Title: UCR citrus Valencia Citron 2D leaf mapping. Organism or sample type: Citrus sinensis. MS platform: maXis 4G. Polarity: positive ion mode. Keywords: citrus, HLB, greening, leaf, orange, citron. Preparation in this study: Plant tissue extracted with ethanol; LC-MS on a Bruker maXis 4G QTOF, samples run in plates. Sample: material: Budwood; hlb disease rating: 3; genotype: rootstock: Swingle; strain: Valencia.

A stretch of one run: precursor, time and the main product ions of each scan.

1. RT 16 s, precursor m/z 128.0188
128.0179  100, 110.0070  12, 84.0801  9, 116.0329  6, 110.0320  5, 105.0058  5
118.0356  4, 87.9915  4, 84.9624  3, 86.9404  3

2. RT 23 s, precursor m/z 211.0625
211.0622  100, 175.0240  58, 193.0316  44, 147.0292  40, 120.9944  33, 193.0525  26
129.0193  17, 139.0027  15, 92.9960  12, 157.0122  11

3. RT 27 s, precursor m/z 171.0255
171.0250  100, 142.0488  68, 143.0501  6, 147.0903  4, 122.0139  4, 152.0313  3
102.0553  3, 114.0529  3, 125.9902  3, 132.0052  3

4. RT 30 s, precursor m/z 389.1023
389.1053  100, 170.9963  10, 237.0636  8, 132.1006  6, 85.0288  6, 355.0729  6
309.0697  5, 91.0358  5, 167.0288  5, 189.0040  5

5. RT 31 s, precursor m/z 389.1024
389.1045  100, 171.0400  14, 209.0256  14, 228.0505  11, 177.0558  10, 262.9933  10
387.0875  10, 302.1401  9, 187.0639  8, 232.0995  8

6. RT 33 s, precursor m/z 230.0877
230.0873  100, 175.0362  93, 142.0847  46, 187.0418  32, 211.0740  23, 173.0589  22
201.0552  21, 214.0618  19, 147.0393  19, 213.0522  15

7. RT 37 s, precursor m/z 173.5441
171.0393  100, 162.0312  18, 150.0148  10, 137.0277  9, 128.0208  9, 145.0501  6
96.9923  6, 148.9907  5, 170.0511  5, 142.9963  5

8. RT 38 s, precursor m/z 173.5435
171.0396  100, 162.0348  19, 150.0141  17, 128.0237  14, 161.0498  13, 97.0346  8
165.1678  7, 167.0288  7, 115.0095  6, 157.0097  6

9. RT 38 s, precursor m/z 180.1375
180.1360  100, 121.0620  43, 169.0335  12, 157.9775  11, 162.0369  11, 178.0324  10
113.9622  10, 172.0067  10, 166.9618  9, 85.0274  8

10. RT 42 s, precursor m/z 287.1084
287.1111  100, 243.1013  12, 116.9849  10, 208.0184  10, 235.0114  9, 229.0872  9
184.0506  8, 85.0302  8, 211.0709  7, 101.0790  7

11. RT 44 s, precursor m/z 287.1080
287.1078  100, 245.1013  18, 229.0819  16, 262.9434  15, 140.0694  14, 131.0053  14
195.0679  14, 243.1105  11, 263.9133  11, 264.9110  11

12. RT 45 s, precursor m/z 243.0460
243.0461  100, 189.0543  24, 201.0570  18, 213.0544  17, 173.0532  13, 175.0348  13
185.0511  13, 131.0463  12, 145.0280  11, 178.0527  10

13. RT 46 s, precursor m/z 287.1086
287.1091  100, 257.0505  16, 172.9774  14, 256.1496  12, 168.0153  11, 242.9779  11
267.1595  11, 138.0491  10, 244.0488  10, 151.0352  9

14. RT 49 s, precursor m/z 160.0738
160.0747  100, 141.9590  16, 142.0615  14, 116.0691  12, 143.0657  10, 113.9595  7
133.9793  7, 150.0231  6, 130.0359  5, 136.0095  5

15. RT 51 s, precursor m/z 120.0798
120.0812  100, 96.9960  5

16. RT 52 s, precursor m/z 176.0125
158.0002  100, 125.0028  79, 176.0112  78, 104.0052  59, 163.9668  57, 127.0156  41
109.9605  34, 122.9484  31, 166.9855  28, 154.9924  24

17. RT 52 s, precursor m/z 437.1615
437.1634  100, 435.1408  10, 288.9252  6, 177.0557  5, 359.9463  5, 322.1097  5
368.0612  5, 134.0285  4, 266.0165  4, 193.0828  4

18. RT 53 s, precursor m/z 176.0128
158.1935  100, 97.1240  93, 154.0398  90, 176.0147  83, 106.9895  76, 139.0553  68
172.0620  63, 158.0052  61, 116.9757  56, 147.1110  56

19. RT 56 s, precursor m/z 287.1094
287.1093  100, 156.0643  26, 184.0575  17, 275.0401  16, 227.9661  14, 198.9380  14
169.0152  12, 270.1086  12, 134.0470  11, 123.0412  11

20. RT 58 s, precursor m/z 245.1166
245.1147  100, 203.0693  17, 187.0386  12, 229.0845  12, 233.0595  11, 161.0434  10
189.0657  10, 227.9489  10, 131.0472  10, 141.1043  9

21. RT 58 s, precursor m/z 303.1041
303.1046  100, 259.0977  15, 301.1240  10, 124.0380  6, 217.0528  5, 281.0416  5
263.9101  4, 299.0465  4, 222.0452  4, 257.0785  4

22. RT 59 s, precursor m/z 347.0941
347.0899  100, 303.0969  21, 274.0648  15, 216.0881  14, 186.0189  12, 232.0506  11
121.0292  11, 303.0666  10, 345.1575  10, 314.8920  9

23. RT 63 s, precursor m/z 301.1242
301.1253  100, 259.0957  32, 185.9655  14, 229.0409  12, 83.0709  10, 248.9632  10
273.9011  9, 147.9682  9, 217.0576  8, 189.0486  8

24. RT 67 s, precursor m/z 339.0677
339.0677  100, 337.1081  40, 127.0371  23, 145.0474  14, 295.0718  14, 263.0560  13
147.0260  12, 191.0405  12, 105.0156  12, 249.0541  10

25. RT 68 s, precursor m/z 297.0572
297.0573  100, 193.0452  17, 200.0746  14, 237.0786  14, 238.0771  12, 124.9897  9
132.0429  9, 194.0495  9, 145.0570  9, 152.0379  9

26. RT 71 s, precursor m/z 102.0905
102.0905  100, 97.0283  57, 88.0236  43, 89.0131  10, 78.9931  7, 79.0058  7

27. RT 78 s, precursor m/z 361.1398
361.1348  100, 151.0374  59, 235.0707  28, 207.0826  25, 236.0772  24, 359.1283  23
263.0722  20, 239.0979  20, 298.1079  19, 177.0556  18

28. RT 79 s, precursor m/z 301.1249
301.1241  100, 121.0630  16, 145.0482  12, 85.0267  8, 205.0845  8, 259.0947  6
127.0356  5, 141.0903  4, 163.0603  4, 234.0708  3

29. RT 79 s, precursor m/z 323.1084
323.1058  100, 321.1262  15, 85.0307  12, 161.1075  11, 145.0844  11, 240.0710  10
144.0817  9, 144.1090  9, 148.1332  9, 191.0525  9

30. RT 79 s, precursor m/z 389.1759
389.1772  100, 387.1659  48, 228.1230  40, 387.0917  25, 284.0758  22, 140.0331  15
145.0510  14, 158.9937  10, 210.1119  9, 369.0529  8

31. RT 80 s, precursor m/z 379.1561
379.1569  100, 377.1323  6, 233.1485  6, 220.0963  3, 233.0267  3, 151.0385  3
333.0646  2, 202.0803  2, 217.1000  2, 145.0497  1

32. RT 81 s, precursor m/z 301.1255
301.1238  100, 259.0956  13, 227.0732  9, 221.0809  9, 267.0791  7, 145.0643  7
189.0483  7, 177.0731  6, 140.0455  6, 116.0588  6

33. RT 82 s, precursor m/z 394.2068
394.2072  100, 308.1691  61, 234.0786  14, 290.1609  14, 206.0425  14, 146.1171  13
232.0556  12, 309.1656  11, 392.1542  9, 392.2394  9

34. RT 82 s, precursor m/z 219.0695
184.0919  100, 219.0667  86, 178.0524  83, 105.0324  80, 187.0275  67, 160.0441  61
215.0664  55, 112.9679  52, 194.9993  52, 175.0312  48

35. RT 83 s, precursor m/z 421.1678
421.1696  100, 209.1518  15, 419.1630  13, 419.2083  8, 178.0639  8, 228.0693  7
287.0723  7, 137.0600  6, 145.0488  6, 337.1151  6

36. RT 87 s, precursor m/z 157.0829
157.0802  100, 106.9909  10, 125.0015  10, 87.0063  8, 124.9862  8, 97.9667  7
127.1155  7

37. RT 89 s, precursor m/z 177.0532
177.0524  100, 145.0297  15, 93.9392  11, 149.0582  11, 117.0349  8, 135.0419  7
137.0562  7, 174.9846  7, 158.9662  6, 146.0243  5

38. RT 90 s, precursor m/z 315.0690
105.0323  100, 297.0650  15, 149.0604  14, 123.0444  9, 251.0574  8, 315.0714  8
234.0252  7, 313.1151  6, 106.0356  6, 95.0456  6

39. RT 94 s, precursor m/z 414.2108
414.2119  100, 121.0641  29, 152.1066  16, 127.0378  12, 136.0613  12, 412.1477  8
396.2003  8, 174.0738  6, 145.0516  5, 412.1008  5

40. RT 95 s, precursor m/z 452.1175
154.0484  100, 452.1163  85, 280.0806  39, 298.0897  30, 136.0374  26, 169.1183  13
137.0430  8, 155.0545  7, 177.0523  7, 409.0666  7

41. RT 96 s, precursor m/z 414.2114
414.2092  100, 174.0761  83, 177.0540  81, 130.0867  37, 145.0286  21, 149.0594  18
412.1457  14, 136.0626  14, 245.1055  13, 122.0639  11

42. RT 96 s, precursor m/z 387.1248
177.0537  100, 145.0273  22, 387.1221  17, 178.0565  6, 149.0588  5, 146.0302  5

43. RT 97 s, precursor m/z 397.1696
245.1002  100, 145.0485  49, 101.0578  37, 83.0489  37, 263.1080  24, 119.0695  19
227.0865  18, 127.0405  18, 177.0516  17, 187.0573  12

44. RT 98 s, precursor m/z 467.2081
467.2021  100, 269.0330  28, 177.0544  25, 465.2000  16, 151.0367  15, 121.0632  14
304.0798  14, 443.0441  14, 303.1450  13, 266.2713  13

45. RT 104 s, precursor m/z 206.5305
105.0320  100, 149.0590  33, 160.0377  15, 132.0674  14, 105.0030  12, 156.9769  10
106.0374  10, 146.9942  10, 95.0485  9, 174.9842  9

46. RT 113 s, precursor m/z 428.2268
188.0901  100, 428.2257  86, 150.0766  84, 295.1160  59, 128.0698  56, 177.0533  45
142.0832  21, 211.1724  20, 135.0799  16, 151.0810  15

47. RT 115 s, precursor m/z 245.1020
233.0643  100, 127.0374  89, 211.0702  72, 161.0446  70, 145.0462  66, 189.0526  65
178.0508  64, 217.0755  64, 158.9923  55, 81.0322  51

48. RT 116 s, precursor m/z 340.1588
176.0698  100, 177.0737  15, 105.0177  10, 127.0379  7, 249.0611  7, 145.0490  6
85.0281  4

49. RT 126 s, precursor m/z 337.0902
337.0908  100, 231.0461  15, 274.0680  10, 213.0404  8, 317.0544  8, 242.0360  8
203.0524  8, 259.0478  7, 290.0578  7, 247.0236  7

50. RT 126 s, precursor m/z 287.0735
287.0724  100, 265.0646  20, 207.0606  13, 135.0298  12, 191.0280  12, 202.0356  11
175.0325  11, 283.1257  11, 268.0475  10, 199.1736  9

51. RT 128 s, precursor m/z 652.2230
652.2198  100, 649.1704  67, 502.1660  26, 650.1754  25, 400.1374  23, 273.1096  20
177.0531  17, 382.1313  14, 264.0894  14, 137.0621  11

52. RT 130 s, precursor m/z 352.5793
130.0850  100, 332.0623  39, 281.0494  30, 341.0684  19, 350.0790  15, 105.0172  13
230.0298  13, 333.0993  12, 127.0373  12, 266.0953  11

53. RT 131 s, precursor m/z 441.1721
441.1733  100, 289.0506  93, 439.1480  19, 290.0497  11, 439.2002  8, 135.1158  8
216.1049  7, 439.2288  7, 145.0473  6, 307.1138  6

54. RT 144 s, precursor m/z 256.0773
207.1355  100, 191.0234  69, 147.1148  52, 177.0029  44, 189.1280  42, 158.9937  39
205.0461  38, 256.0752  35, 145.1001  34, 202.9812  34

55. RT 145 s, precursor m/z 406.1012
406.1050  100, 395.0668  24, 359.0443  21, 303.0848  20, 237.0292  14, 261.0536  14
377.0509  13, 85.0268  13, 331.0655  11, 177.0565  11

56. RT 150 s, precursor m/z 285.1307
285.1286  100, 265.0784  8, 243.0503  7, 225.0978  7, 223.0867  7, 189.0098  6
214.0767  6, 191.0747  5, 199.0436  5, 243.1128  5

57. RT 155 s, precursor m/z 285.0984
242.0795  100, 233.0738  26, 174.0667  22, 227.0928  21, 110.0359  20, 163.1143  20
154.1288  18, 196.0312  17, 244.0766  17, 183.0802  16

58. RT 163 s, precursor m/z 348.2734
348.2755  100, 328.0862  21, 273.0717  13, 330.2625  11, 346.2562  9, 81.0694  7
151.0391  7, 283.1036  7, 294.2446  6, 123.1141  6

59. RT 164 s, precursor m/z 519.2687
519.2701  100, 160.0752  29, 313.0680  10, 191.1198  9, 148.0761  8, 121.0988  6
516.2195  6, 517.1798  5, 207.0625  5, 149.0953  5

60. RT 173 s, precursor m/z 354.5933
343.0843  100, 325.0774  46, 303.0878  42, 153.0176  27, 177.0545  23, 326.0780  18
334.0824  13, 237.0299  13, 219.0175  12, 288.0380  12

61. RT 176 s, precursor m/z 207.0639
207.0627  100, 175.0374  54, 119.0486  18, 147.0494  17, 195.0043  12, 157.0414  10
184.9619  7, 164.0479  6, 180.9628  6, 120.0502  5

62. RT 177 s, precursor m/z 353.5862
343.0869  100, 301.0760  98, 334.0822  69, 163.1463  63, 344.1294  63, 177.0607  62
135.1174  60, 245.1238  58, 120.0778  55, 95.0839  54

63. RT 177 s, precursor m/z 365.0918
301.0698  100, 333.0722  38, 286.0454  21, 325.0736  19, 334.0774  18, 343.0862  18
302.0744  13, 128.9861  9, 324.0659  9, 203.0228  9

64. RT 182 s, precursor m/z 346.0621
346.0610  100, 324.0647  32, 332.0553  30, 172.0205  26, 325.0682  23, 245.1139  22
239.0292  21, 169.0154  20, 260.8550  18, 200.0201  18

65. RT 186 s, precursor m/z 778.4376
778.4369  100, 334.1886  6, 207.0681  5, 177.0556  3, 347.0748  3, 335.1923  3
750.4009  3, 775.2213  3, 750.4570  3, 237.1438  2

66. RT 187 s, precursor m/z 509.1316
494.1772  100, 495.1817  19, 191.0809  15, 509.1296  13, 307.1280  12, 451.1730  10
207.0618  8, 389.1707  7, 173.0706  6, 289.1151  5

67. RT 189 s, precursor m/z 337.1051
337.1019  100, 335.1285  16, 203.0582  12, 246.1060  12, 147.0430  10, 328.6897  10
124.0745  9, 238.1156  9, 299.1073  9, 134.0197  9

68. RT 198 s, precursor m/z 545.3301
545.3296  100, 543.3130  18, 301.0678  11, 281.1479  4, 367.2739  4, 365.2686  4
203.0494  3, 542.2955  3, 207.0661  3, 497.1620  3

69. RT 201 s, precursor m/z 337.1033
337.1050  100, 238.1016  21, 195.0278  20, 328.1571  19, 328.1199  16, 271.1090  13
280.1921  13, 307.1376  13, 121.1012  13, 282.1154  13

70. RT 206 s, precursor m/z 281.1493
281.1502  100, 257.1390  24, 273.1540  19, 194.1298  17, 254.0711  14, 201.0467  13
279.1022  13, 167.0936  12, 185.1107  12, 264.1322  12

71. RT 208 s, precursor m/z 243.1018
243.1048  100, 189.0564  39, 213.0530  26, 131.0472  20, 201.0544  17, 159.0410  15
160.0364  15, 128.0617  15, 169.0631  14, 184.9977  12

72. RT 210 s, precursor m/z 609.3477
307.2626  100, 289.2504  49, 325.2722  43, 607.2697  26, 151.1099  24, 308.2656  22
327.2859  19, 139.1116  17, 207.0672  17, 165.1268  17

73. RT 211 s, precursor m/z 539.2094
539.2100  100, 453.1707  73, 454.1723  16, 435.1590  9, 207.0672  7, 537.2614  6
507.4910  5, 391.1740  5, 453.1080  5, 393.1436  4

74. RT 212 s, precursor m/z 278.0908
259.0954  100, 269.0839  39, 227.0730  26, 235.0772  22, 116.9847  20, 226.0703  20
229.0470  18, 203.0182  16, 173.0923  15, 205.0632  15

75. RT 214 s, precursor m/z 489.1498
242.0809  100, 480.1451  27, 489.1530  18, 243.0858  10, 177.0527  9, 227.0549  8
121.1019  6, 335.0965  6, 487.2084  5, 200.0685  5

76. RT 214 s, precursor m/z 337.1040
337.1020  100, 335.1592  10, 276.0810  9, 262.0573  8, 294.9106  8, 194.9930  7
251.0576  7, 153.0372  7, 229.0616  7, 117.0683  7

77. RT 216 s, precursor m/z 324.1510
315.1440  100, 300.1400  69, 324.1525  37, 314.1443  32, 292.1401  32, 191.0223  31
177.0059  30, 109.1005  27, 173.0117  23, 306.1328  22

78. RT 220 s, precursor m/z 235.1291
235.1289  100, 136.0056  12, 135.1123  10, 93.0665  10, 194.9530  9, 227.0960  8
169.9329  8, 149.9646  7, 123.1163  7, 159.1044  6

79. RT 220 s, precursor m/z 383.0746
105.0314  100, 383.0785  29, 106.0351  10, 181.0649  7, 147.0370  5, 313.1432  5
381.1959  5, 95.0459  5, 173.0115  5, 301.1071  5

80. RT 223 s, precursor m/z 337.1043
337.1029  100, 221.2648  15, 259.0998  13, 169.1002  12, 245.0377  11, 250.0374  9
315.0954  9, 165.0668  9, 207.1035  9, 137.0899  9

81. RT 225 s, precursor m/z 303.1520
303.1541  100, 191.0255  11, 294.1451  9, 244.9975  7, 259.0995  6, 287.1321  5
273.1013  5, 272.1232  5, 237.0304  5, 201.0942  4

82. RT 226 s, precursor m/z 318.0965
318.0933  100, 288.0529  54, 303.0743  46, 246.0402  27, 242.0377  19, 316.0873  13
175.0365  12, 316.2252  12, 277.0923  12, 260.0533  11

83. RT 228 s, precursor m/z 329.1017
327.1571  100, 329.0972  55, 299.0555  50, 271.0979  38, 213.0541  34, 285.1076  29
314.0822  19, 178.0507  16, 278.1374  16, 327.1171  15

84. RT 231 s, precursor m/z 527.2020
279.1508  100, 144.0767  47, 527.2063  45, 186.0929  41, 525.2137  31, 280.1471  28
281.0831  22, 95.0861  21, 109.0281  20, 326.0159  19

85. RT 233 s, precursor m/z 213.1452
213.1421  100, 125.9837  34, 143.9955  16, 162.0085  15, 164.0544  14, 161.0245  13
177.0441  12, 173.0824  12, 84.9583  10, 158.1560  10

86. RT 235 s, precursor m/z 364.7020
86.0963  100, 354.1635  25, 363.1729  13, 332.1698  13, 167.0861  10, 354.6637  10
326.1685  9, 136.0668  8, 188.1179  7, 358.1595  7

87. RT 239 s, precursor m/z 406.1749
165.0902  100, 406.1727  52, 397.1669  45, 282.1404  43, 397.6775  39, 381.1883  31
376.1402  27, 231.0504  26, 388.6680  26, 227.0594  22

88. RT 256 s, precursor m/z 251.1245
251.1249  100, 235.1591  8, 229.0762  7, 226.9536  6, 233.0081  6, 228.1030  6
216.0647  6, 232.9190  5, 195.0535  5, 241.1081  5

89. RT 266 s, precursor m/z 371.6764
371.6775  100, 349.6604  25, 340.6576  10, 341.1504  8, 360.0849  8, 362.6720  8
314.0770  8, 271.0609  7, 342.0766  6, 328.1524  6

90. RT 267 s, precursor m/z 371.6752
371.6759  100, 349.6663  9, 327.6546  8, 350.1661  5, 340.6583  4, 286.0801  2
327.1555  2, 335.6629  2, 363.1656  2, 329.6636  2

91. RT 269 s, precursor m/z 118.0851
118.0839  100, 91.0549  10, 89.0418  10

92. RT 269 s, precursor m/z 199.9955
199.9969  100, 176.0120  43, 176.9745  39, 185.0445  19, 180.9702  12, 175.9556  11
156.0175  10, 106.9879  9, 122.9552  9, 140.9589  9

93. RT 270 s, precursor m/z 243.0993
243.0977  100, 189.0542  52, 131.0486  27, 159.0381  20, 175.0388  19, 227.0785  15
181.1166  14, 210.0632  12, 172.1179  11, 239.0423  11

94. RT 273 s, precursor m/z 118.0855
118.0843  100, 118.1200  19, 116.9690  8, 118.0458  5

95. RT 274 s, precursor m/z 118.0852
118.0842  100, 90.9023  11, 97.0128  9, 102.0113  7

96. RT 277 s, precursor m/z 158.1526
158.1501  100, 106.9914  36, 133.9803  27, 74.9339  15, 116.9709  14, 142.9801  14
125.0000  13, 106.9572  12, 90.9754  12, 143.9827  12

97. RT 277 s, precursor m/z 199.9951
199.9919  100, 185.0497  93, 157.9940  58, 176.9795  55, 124.9971  54, 171.0810  46
194.9830  43, 106.9923  35, 156.9587  26, 143.0440  24

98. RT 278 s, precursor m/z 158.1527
158.1517  100, 106.9938  38, 108.0882  12, 90.9761  11, 115.9695  10, 141.9565  10
133.9757  8

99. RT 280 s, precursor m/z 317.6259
283.1052  100, 238.0990  73, 239.0920  34, 97.9926  33, 252.0976  32, 147.0783  28
199.0930  27, 217.1578  24, 229.0928  24, 243.0958  23

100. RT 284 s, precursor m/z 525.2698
277.2155  100, 278.2213  36, 259.2043  24, 145.1025  14, 260.2067  14, 147.0814  13
507.2705  12, 175.1472  12, 385.2344  11, 491.7204  11

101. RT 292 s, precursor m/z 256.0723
195.1365  100, 236.0348  34, 229.0503  31, 218.0339  28, 234.9389  28, 237.0506  23
194.9622  22, 226.0490  22, 235.0557  21, 149.1314  19

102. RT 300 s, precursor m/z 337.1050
337.1078  100, 107.0856  11, 221.0559  10, 312.9341  10, 289.0997  9, 294.9135  9
168.9872  7, 112.1181  7, 117.0137  6, 313.9251  6

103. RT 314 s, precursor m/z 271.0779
251.0387  100, 252.0552  73, 233.0368  64, 241.0519  30, 242.0432  23, 248.0599  22
243.0555  19, 260.0708  18, 257.0720  14, 262.0582  14

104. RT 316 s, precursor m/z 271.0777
233.0423  100, 222.0288  92, 242.0435  87, 254.0492  87, 252.0601  78, 229.0338  73
255.0927  70, 257.0546  67, 247.1143  63, 246.9886  62

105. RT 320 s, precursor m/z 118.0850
118.0846  100, 104.5324  11, 106.4991  10, 115.5030  8, 96.9934  7

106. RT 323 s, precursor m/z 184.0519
170.0406  100, 179.0456  64, 182.0505  50, 159.9652  12, 141.9553  9, 147.0806  9
161.1015  8, 172.9930  7, 170.0782  7, 180.0508  7

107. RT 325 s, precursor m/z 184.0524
179.0461  100, 170.0426  88, 161.0335  63, 182.0508  61, 152.0331  28, 159.9644  21
184.0511  19, 133.0247  18, 154.0150  18, 129.0665  16

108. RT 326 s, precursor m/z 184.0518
170.0395  100, 161.0369  70, 182.0496  51, 152.0302  30, 179.0494  24, 184.0506  19
97.9691  14, 170.1307  11, 143.9972  9, 142.9808  9

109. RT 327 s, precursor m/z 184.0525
170.0399  100, 161.0345  77, 179.0464  57, 152.0309  44, 182.0502  17, 184.0534  13
133.0349  10, 159.9669  10, 128.0606  8, 155.0850  8

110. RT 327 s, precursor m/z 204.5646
193.0568  100, 192.0348  99, 183.0343  43, 170.0437  40, 153.0755  34, 191.0551  32
182.0658  30, 175.0340  29, 185.0599  29, 160.0153  26

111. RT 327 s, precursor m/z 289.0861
266.0693  100, 275.0746  97, 257.0643  31, 229.0832  25, 251.0652  16, 175.0365  11
161.0371  8, 248.0567  6, 285.0423  6, 230.0892  5

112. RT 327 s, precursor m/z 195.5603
170.0409  100, 161.0343  73, 193.0556  52, 184.0504  21, 152.0301  17, 179.0471  16
182.0507  12, 173.0452  8, 174.9710  7, 133.0372  6

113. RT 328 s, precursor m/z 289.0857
275.0754  100, 266.0694  97, 229.0853  31, 257.0658  30, 175.0380  12, 251.0709  9
248.0590  9, 211.0739  7, 285.0427  7, 161.0366  5

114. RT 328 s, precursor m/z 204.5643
187.0356  100, 169.0194  92, 193.0520  81, 192.0411  78, 185.0569  65, 161.0327  48
173.0449  48, 114.9657  46, 173.0251  46, 174.1103  44

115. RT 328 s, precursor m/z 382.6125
371.1043  100, 266.0706  52, 380.1114  31, 275.0739  27, 257.0646  20, 303.0527  16
229.0846  14, 362.0991  13, 372.1082  10, 175.0411  9

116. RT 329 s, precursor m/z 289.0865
266.0692  100, 275.0746  99, 257.0644  45, 229.0856  25, 285.0433  13, 251.0651  11
175.0375  9, 278.0764  7, 211.0724  6, 269.0753  6

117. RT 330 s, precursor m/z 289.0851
275.0757  100, 266.0709  94, 229.0857  41, 257.0614  21, 276.0799  14, 211.0732  14
251.0702  10, 258.0612  10, 275.0338  9, 267.0780  9

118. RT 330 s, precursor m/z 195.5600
170.0410  100, 161.0351  58, 193.0550  39, 184.0509  27, 179.0477  25, 152.0295  23
182.0498  15, 165.0706  8, 173.0452  6, 162.0379  6
